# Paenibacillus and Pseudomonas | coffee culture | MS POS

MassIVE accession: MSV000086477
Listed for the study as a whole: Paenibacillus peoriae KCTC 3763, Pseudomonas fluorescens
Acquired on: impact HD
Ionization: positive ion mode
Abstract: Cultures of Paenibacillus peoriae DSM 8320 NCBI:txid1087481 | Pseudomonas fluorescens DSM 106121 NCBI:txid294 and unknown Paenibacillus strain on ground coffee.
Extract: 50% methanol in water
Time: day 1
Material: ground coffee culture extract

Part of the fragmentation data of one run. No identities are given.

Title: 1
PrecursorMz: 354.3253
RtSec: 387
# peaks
[72.0306]=13
[81.0204]=4
[83.0367]=4
[90.0452]=19
[91.0523]=3
[95.0404]=3
[95.9997]=4
[97.0554]=3
[104.9465]=3
[107.0437]=2
[116.0679]=3
[121.0593]=4
[138.0303]=3
[186.9666]=3
[195.0600]=9
[283.2467]=5
[307.2489]=3
[309.2629]=100
[310.2664]=17
[311.2667]=3
[352.3177]=3
[354.3257]=17

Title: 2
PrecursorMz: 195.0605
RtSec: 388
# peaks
[68.9938]=1
[80.9965]=1
[83.0125]=6
[108.9979]=3
[110.0299]=21
[111.0326]=1
[123.0038]=11
[138.0304]=100
[139.0343]=6
[195.0605]=26

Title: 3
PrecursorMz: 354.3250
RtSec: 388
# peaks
[70.0144]=6
[72.0309]=17
[81.0240]=3
[83.0371]=3
[90.0454]=23
[91.0402]=3
[93.0245]=4
[95.9998]=25
[98.0528]=5
[104.9506]=5
[105.9529]=4
[116.0680]=3
[135.0823]=5
[184.8606]=7
[191.0028]=3
[195.0598]=10
[283.2455]=5
[309.2646]=100
[310.2667]=17
[311.2709]=3
[354.3267]=24

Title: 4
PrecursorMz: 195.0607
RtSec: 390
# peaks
[68.9937]=1
[83.0127]=6
[108.9977]=3
[110.0296]=23
[111.0173]=1
[111.0318]=1
[123.0042]=13
[138.0304]=100
[139.0334]=7
[195.0609]=29

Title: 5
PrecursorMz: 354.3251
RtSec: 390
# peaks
[70.0134]=4
[72.0309]=21
[73.0330]=4
[83.0385]=6
[90.0446]=19
[96.0005]=30
[98.0535]=4
[109.0576]=6
[116.0680]=4
[138.0304]=5
[160.9852]=3
[163.0064]=7
[184.8624]=8
[195.0592]=7
[196.0659]=5
[283.2461]=7
[307.2594]=5
[309.2640]=100
[310.2695]=23
[311.2683]=6
[354.3246]=29

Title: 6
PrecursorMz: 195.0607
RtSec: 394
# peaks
[68.9930]=1
[83.0123]=5
[108.9986]=2
[110.0299]=20
[111.0141]=1
[111.0323]=1
[123.0039]=13
[138.0303]=100
[139.0330]=6
[195.0606]=27

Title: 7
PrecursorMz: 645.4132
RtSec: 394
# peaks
[176.0471]=1
[195.0593]=1
[237.0886]=1
[337.0966]=2
[493.3709]=3
[642.4291]=1
[643.4469]=1
[643.4970]=1
[645.4142]=100

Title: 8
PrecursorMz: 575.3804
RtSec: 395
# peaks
[123.0030]=2
[131.0115]=9
[145.0303]=6
[147.0458]=2
[147.0810]=5
[159.0880]=2
[160.0437]=4
[171.0483]=3
[195.0604]=5
[199.0866]=2
[277.1412]=3
[279.1559]=2
[281.1727]=16
[291.1387]=2
[493.3723]=100
[494.3110]=3
[494.3762]=32
[495.3788]=6
[515.3552]=44
[516.3571]=10
[517.3685]=2
[573.3369]=4
[573.4100]=5
[573.4802]=2

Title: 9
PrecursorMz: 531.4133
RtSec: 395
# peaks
[145.0294]=100
[146.0307]=15
[160.0413]=10
[162.0239]=25
[174.0241]=69
[175.0295]=8
[177.0721]=7
[191.0529]=11
[195.0645]=7
[529.2712]=5
[529.3650]=5
[529.4122]=17

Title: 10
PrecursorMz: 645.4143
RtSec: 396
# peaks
[267.1195]=1
[596.4764]=1
[642.4261]=1
[642.9204]=1
[643.4470]=2
[645.4141]=100

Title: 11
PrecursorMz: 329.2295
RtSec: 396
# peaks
[72.0289]=15
[90.0475]=17
[124.8996]=7
[184.8613]=20
[283.2462]=100
[284.2483]=31
[326.3650]=10
[327.3626]=15

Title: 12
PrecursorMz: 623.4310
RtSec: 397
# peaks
[109.0577]=9
[145.0670]=31
[147.0104]=9
[147.0450]=11
[161.0269]=22
[199.0486]=12
[237.1044]=12
[264.1529]=10
[265.1013]=38
[265.1363]=31
[283.1499]=16
[289.9278]=10
[293.1393]=100
[295.1509]=11
[311.1498]=60
[331.9410]=10
[351.9425]=10
[393.9667]=16
[413.9622]=12
[415.9622]=27
[455.9814]=11
[475.9868]=16
[477.9857]=20
[540.0037]=91
[558.0172]=26
[559.0164]=10
[620.4076]=16
[621.4109]=18

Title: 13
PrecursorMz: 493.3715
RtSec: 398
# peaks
[160.0441]=10
[184.8608]=5
[195.0603]=4
[478.3625]=6
[491.3004]=6
[491.3380]=4
[491.3882]=4
[493.3705]=100

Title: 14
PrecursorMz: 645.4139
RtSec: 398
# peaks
[160.0456]=2
[195.0586]=4
[271.0990]=2
[293.1164]=2
[337.0873]=2
[509.3650]=2
[642.4380]=7
[642.9322]=4
[643.3789]=2
[643.4277]=3
[643.4598]=4
[645.4136]=100

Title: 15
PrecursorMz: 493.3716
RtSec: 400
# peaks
[160.0419]=3
[184.8615]=13
[191.0434]=2
[195.0633]=4
[237.0848]=2
[266.8728]=3
[413.2585]=4
[491.3205]=4
[491.3636]=4
[493.3729]=100

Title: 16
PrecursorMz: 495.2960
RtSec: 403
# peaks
[160.0472]=1
[163.0396]=1
[195.0594]=1
[329.2309]=1
[413.2577]=1
[414.2610]=1
[493.2678]=3
[493.3724]=18
[495.2959]=100

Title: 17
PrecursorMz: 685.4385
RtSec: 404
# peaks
[195.0626]=4
[281.1236]=3
[293.1523]=2
[341.1967]=3
[599.4307]=3
[600.4357]=12
[601.4456]=5
[607.3943]=3
[622.4147]=14
[623.4348]=4
[682.4681]=3
[683.4700]=5
[683.5331]=5
[685.4397]=100

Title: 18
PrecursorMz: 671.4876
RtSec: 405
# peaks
[181.0564]=1
[195.0638]=3
[251.0663]=1
[335.2066]=8
[336.2177]=1
[391.2362]=5
[622.4850]=3
[623.4813]=1
[668.4214]=1
[668.4734]=2
[669.3350]=2
[669.4711]=9
[671.4879]=100

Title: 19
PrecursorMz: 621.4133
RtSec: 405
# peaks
[184.8663]=1
[289.9841]=1
[331.9384]=1
[351.9421]=2
[353.9434]=2
[373.9621]=1
[393.9606]=2
[413.9681]=2
[415.9636]=2
[455.9774]=4
[457.9830]=1
[475.9926]=4
[477.9853]=5
[537.4003]=2
[539.9454]=1
[540.0020]=13
[541.0066]=1
[558.0144]=6
[559.0228]=1
[618.4196]=2
[618.4686]=2
[619.4240]=3
[621.4136]=100

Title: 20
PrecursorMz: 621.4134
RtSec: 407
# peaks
[80.8980]=1
[195.0632]=1
[251.0870]=1
[287.9298]=1
[289.9877]=1
[292.9026]=1
[293.1384]=1
[309.9292]=1
[331.9458]=1
[333.9374]=1
[393.9558]=2
[399.0560]=1
[413.9686]=1
[415.9675]=1
[455.9763]=2
[457.9713]=1
[475.9868]=1
[477.9837]=4
[519.9816]=1
[540.0043]=8
[541.0119]=1
[558.0177]=3
[618.4999]=1
[619.4172]=1
[619.5362]=1
[621.4114]=100

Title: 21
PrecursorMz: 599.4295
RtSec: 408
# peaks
[95.0404]=7
[117.0298]=8
[133.0640]=7
[145.0661]=24
[147.0078]=7
[147.0448]=9
[161.0277]=19
[173.0647]=11
[199.0497]=6
[237.0726]=5
[237.1064]=9
[237.1398]=6
[239.2150]=7
[247.1275]=6
[251.0856]=8
[265.1027]=37
[265.1393]=37
[266.1080]=9
[266.1431]=9
[275.1230]=5
[283.1548]=10
[293.1370]=100
[294.1418]=19
[311.1488]=47
[312.1534]=11
[343.1776]=5
[519.2599]=16
[549.3882]=5

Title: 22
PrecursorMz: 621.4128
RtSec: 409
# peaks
[123.0034]=1
[123.0793]=1
[184.8604]=1
[293.1365]=1
[393.9574]=1
[413.9681]=1
[415.9615]=1
[455.9829]=1
[475.9951]=1
[477.9818]=2
[540.0023]=5
[541.0128]=1
[558.0149]=1
[618.4240]=1
[619.4257]=2
[621.4128]=100

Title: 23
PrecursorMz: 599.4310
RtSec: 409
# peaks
[119.0487]=7
[145.0649]=19
[147.0466]=6
[161.0288]=16
[171.0514]=6
[195.0914]=5
[199.0491]=8
[213.0646]=9
[223.0897]=5
[237.1027]=8
[237.1428]=6
[239.2156]=12
[247.1288]=7
[251.0855]=5
[265.1032]=41
[265.1407]=41
[266.1442]=12
[275.1277]=7
[283.1505]=10
[293.1372]=100
[294.1404]=17
[311.1494]=61
[312.1529]=11
[329.1620]=8
[519.2562]=22
[520.2575]=6
[597.4513]=7
[599.4299]=14

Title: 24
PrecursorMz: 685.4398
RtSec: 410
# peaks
[195.0627]=4
[283.1344]=2
[519.2513]=5
[521.4052]=3
[600.4300]=3
[636.4966]=2
[637.5043]=3
[638.5186]=2
[645.4805]=2
[647.4254]=2
[648.4474]=2
[682.4142]=2
[682.5109]=5
[683.3862]=2
[683.4442]=2
[683.5236]=4
[685.4401]=100

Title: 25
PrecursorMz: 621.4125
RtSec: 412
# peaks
[124.0374]=2
[160.0457]=4
[289.9301]=3
[293.1456]=3
[311.1520]=5
[331.9454]=3
[339.1806]=6
[373.9538]=3
[393.9563]=3
[395.9755]=2
[413.9668]=8
[475.9919]=4
[477.9847]=10
[519.2629]=2
[520.3956]=6
[521.3975]=4
[537.3978]=4
[540.0035]=19
[541.0051]=3
[558.0128]=6
[603.3239]=4
[604.3278]=5
[617.2967]=3
[618.4500]=10
[619.2970]=3
[619.3620]=3
[619.4288]=16
[621.4150]=100

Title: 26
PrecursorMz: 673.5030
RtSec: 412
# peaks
[109.0603]=1
[173.0473]=1
[175.0001]=1
[176.0403]=1
[195.0612]=1
[245.2047]=1
[293.1307]=1
[335.2025]=1
[337.2203]=8
[338.2265]=1
[393.2513]=4
[394.2507]=1
[447.3047]=1
[521.4012]=2
[522.4081]=1
[535.3809]=1
[537.3901]=1
[543.3939]=1
[616.4018]=1
[670.4647]=1
[670.5358]=1
[671.4047]=1
[671.4842]=9
[673.5030]=100

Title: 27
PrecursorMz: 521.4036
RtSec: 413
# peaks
[519.2568]=13
[521.4039]=100

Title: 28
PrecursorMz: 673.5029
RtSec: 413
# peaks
[337.2198]=6
[337.2635]=1
[338.2231]=1
[393.2513]=4
[394.2570]=1
[521.4014]=2
[670.5023]=1
[671.3713]=1
[671.4893]=6
[673.5027]=100

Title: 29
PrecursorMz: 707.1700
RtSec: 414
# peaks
[160.0432]=4
[195.0638]=4
[208.0701]=4
[213.0869]=4
[223.0402]=4
[224.0417]=3
[225.0388]=3
[299.0512]=3
[356.0591]=7
[357.0491]=3
[361.0152]=3
[495.2686]=4
[521.4039]=34
[522.4065]=30
[523.4125]=6
[543.4014]=4
[551.3245]=4
[552.3306]=4
[607.3908]=7
[608.3917]=4
[619.4169]=3
[662.5235]=5
[663.4758]=4
[664.4477]=3
[704.4804]=7
[705.4723]=8
[705.5123]=10
[707.1727]=100

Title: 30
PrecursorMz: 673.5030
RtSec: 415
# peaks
[123.0407]=1
[173.0453]=2
[174.0605]=1
[175.0049]=1
[176.0380]=3
[176.9819]=1
[177.0208]=1
[335.1997]=1
[337.2223]=6
[337.2681]=1
[338.2268]=2
[391.2363]=1
[393.2507]=6
[394.2594]=1
[521.4040]=6
[522.4018]=1
[543.3993]=1
[567.4052]=1
[670.4874]=2
[671.4933]=8
[673.4998]=100

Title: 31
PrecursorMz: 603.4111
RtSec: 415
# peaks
[519.2565]=8
[520.2617]=2
[521.4043]=100
[522.4060]=37
[523.4059]=3
[543.3876]=31
[544.3898]=11
[545.3919]=2
[601.4651]=1
[601.5366]=1
[603.4141]=2

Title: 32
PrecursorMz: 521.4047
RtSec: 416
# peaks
[185.8677]=1
[357.2583]=1
[519.2576]=27
[519.3492]=1
[521.4049]=100

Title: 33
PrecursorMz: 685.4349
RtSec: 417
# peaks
[196.0635]=1
[275.1278]=1
[281.0948]=1
[311.1558]=1
[351.1837]=1
[519.2481]=1
[521.4039]=12
[522.4074]=6
[543.3904]=2
[554.1649]=1
[580.4666]=1
[622.4202]=1
[636.5005]=13
[637.5009]=7
[638.5081]=1
[639.5009]=3
[640.5145]=1
[644.4771]=1
[669.4450]=1
[682.4255]=2
[682.5056]=7
[683.5085]=5
[685.4387]=100

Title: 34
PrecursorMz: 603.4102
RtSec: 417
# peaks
[109.0644]=2
[123.0041]=2
[184.8585]=3
[312.1566]=2
[519.2554]=33
[520.2558]=9
[521.2588]=4
[521.4050]=100
[522.2741]=3
[522.4077]=35
[523.4068]=7
[543.3884]=28
[544.3928]=12
[545.3935]=3
[600.4716]=5
[601.3946]=4
[601.4645]=9
[601.5229]=2

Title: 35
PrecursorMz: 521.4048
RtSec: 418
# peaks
[57.0379]=1
[123.0023]=1
[184.8592]=1
[207.0740]=1
[238.0911]=1
[263.1055]=1
[357.2649]=3
[363.1601]=1
[461.3425]=1
[518.3645]=1
[519.2581]=58
[521.4056]=100

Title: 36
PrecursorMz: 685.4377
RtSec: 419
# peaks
[352.1906]=1
[519.2571]=2
[520.2550]=1
[521.2668]=1
[521.4042]=15
[522.4131]=2
[523.4243]=1
[543.3890]=1
[636.4975]=7
[637.5064]=4
[638.5112]=1
[639.4984]=3
[640.5051]=1
[669.4595]=1
[671.4741]=1
[682.5018]=3
[683.4850]=2
[685.4388]=100

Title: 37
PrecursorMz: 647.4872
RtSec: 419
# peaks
[107.9254]=1
[295.1258]=1
[313.2634]=2
[335.2072]=11
[336.2065]=2
[337.0888]=2
[391.2359]=6
[392.2378]=1
[521.4055]=2
[565.4019]=1
[644.4669]=2
[645.3861]=1
[645.4810]=8
[647.4879]=100

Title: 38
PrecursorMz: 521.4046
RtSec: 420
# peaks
[184.8612]=5
[195.0610]=2
[357.2613]=3
[393.1766]=1
[519.2574]=85
[519.3475]=4
[521.4052]=100

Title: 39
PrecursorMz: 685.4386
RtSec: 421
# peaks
[137.0200]=1
[184.8620]=1
[186.9629]=1
[519.2579]=2
[521.4003]=9
[522.4091]=3
[599.4647]=1
[600.4650]=2
[636.5002]=3
[637.5017]=2
[638.5262]=1
[639.4894]=2
[640.5016]=1
[644.4838]=2
[682.5135]=2
[683.4265]=1
[683.4862]=2
[683.5342]=2
[685.4379]=100

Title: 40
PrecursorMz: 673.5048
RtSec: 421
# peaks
[184.8622]=4
[195.0612]=4
[335.2075]=4
[336.2146]=4
[337.2239]=3
[393.2505]=4
[520.2654]=2
[521.4087]=3
[587.5555]=3
[591.3973]=3
[670.5126]=5
[671.3550]=3
[671.4844]=16
[671.5507]=4
[673.5027]=100

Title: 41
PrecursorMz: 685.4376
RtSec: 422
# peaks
[184.8601]=1
[319.2132]=1
[353.2038]=1
[354.2454]=1
[432.2232]=1
[519.2660]=3
[520.2849]=1
[521.4010]=12
[522.4016]=2
[523.4102]=1
[543.3727]=1
[544.3915]=1
[595.3168]=1
[599.4664]=1
[600.4659]=2
[621.4440]=2
[636.4970]=3
[637.4953]=2
[638.5150]=1
[639.4956]=3
[640.4981]=1
[644.4770]=2
[671.4852]=1
[682.5026]=2
[683.4542]=2
[683.5110]=4
[685.4371]=100

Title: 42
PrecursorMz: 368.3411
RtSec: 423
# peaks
[83.0370]=6
[104.9508]=7
[112.0699]=11
[184.8569]=5
[195.0638]=4
[284.2817]=3
[297.2647]=5
[307.2507]=4
[309.2629]=100
[310.2679]=13
[311.2678]=5
[368.3423]=9

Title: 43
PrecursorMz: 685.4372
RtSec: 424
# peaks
[184.8568]=1
[341.2014]=2
[432.2154]=1
[517.3935]=1
[519.2589]=3
[521.4011]=10
[522.4067]=6
[543.3806]=3
[544.3879]=1
[549.3866]=1
[599.4665]=3
[600.4594]=1
[621.4413]=2
[622.4554]=1
[636.4932]=3
[637.4993]=2
[638.5117]=1
[639.4996]=2
[640.5081]=2
[644.4747]=1
[682.4857]=2
[683.4550]=2
[683.5049]=2
[685.4377]=100

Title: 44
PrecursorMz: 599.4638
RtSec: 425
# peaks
[145.0291]=3
[160.0417]=2
[184.8597]=6
[235.1044]=2
[304.2122]=2
[311.1352]=2
[319.2108]=13
[320.2115]=3
[337.0867]=3
[519.2564]=25
[520.2615]=8
[521.4062]=16
[522.4150]=2
[543.3795]=6
[597.1716]=2
[597.3244]=2
[597.4163]=3
[597.4616]=4
[599.4648]=100

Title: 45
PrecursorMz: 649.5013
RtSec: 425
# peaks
[109.0597]=1
[123.0033]=1
[184.8598]=2
[228.9603]=1
[313.2627]=2
[335.2033]=1
[337.0956]=1
[337.2228]=7
[339.1342]=1
[393.2442]=3
[394.2528]=1
[508.3573]=1
[565.4417]=1
[580.4338]=1
[582.4566]=1
[587.5129]=1
[646.4249]=1
[646.4581]=1
[646.5110]=1
[647.3483]=1
[647.4825]=16
[649.5017]=100

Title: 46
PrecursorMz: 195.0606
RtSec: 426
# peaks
[83.0125]=10
[108.9988]=4
[110.0297]=26
[111.0145]=2
[111.0317]=1
[123.0039]=15
[138.0304]=100
[139.0341]=8
[195.0605]=28

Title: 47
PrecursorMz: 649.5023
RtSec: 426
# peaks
[123.0012]=1
[282.2646]=1
[313.2570]=2
[335.2031]=1
[337.0884]=1
[337.2220]=7
[338.2279]=1
[393.2499]=4
[580.4376]=2
[581.4414]=1
[609.2927]=1
[646.4766]=1
[647.3615]=1
[647.4886]=12
[649.5027]=100

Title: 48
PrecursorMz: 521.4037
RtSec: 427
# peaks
[104.9467]=2
[184.8598]=7
[186.9649]=2
[195.0630]=3
[289.0853]=2
[296.8814]=2
[349.1115]=2
[519.2579]=100
[519.3312]=3
[521.4041]=26

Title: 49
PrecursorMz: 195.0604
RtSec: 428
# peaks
[68.9941]=1
[83.0129]=6
[84.0153]=1
[108.9980]=4
[110.0294]=24
[111.0313]=1
[123.0033]=13
[138.0303]=100
[139.0341]=5
[195.0602]=22

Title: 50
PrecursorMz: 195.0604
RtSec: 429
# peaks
[68.9927]=2
[80.9965]=1
[83.0131]=8
[96.9958]=1
[108.9977]=4
[110.0294]=24
[111.0139]=2
[111.0327]=1
[123.0043]=12
[138.0300]=100
[139.0330]=7
[195.0599]=29

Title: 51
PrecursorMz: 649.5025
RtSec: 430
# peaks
[183.0383]=1
[184.8604]=3
[266.8724]=1
[313.2522]=2
[335.2118]=1
[337.0867]=1
[337.2193]=5
[338.2228]=1
[393.2513]=5
[588.4324]=1
[609.2970]=3
[611.0333]=1
[646.4736]=2
[646.5466]=1
[647.3615]=1
[647.4181]=2
[647.4822]=8
[649.4998]=100
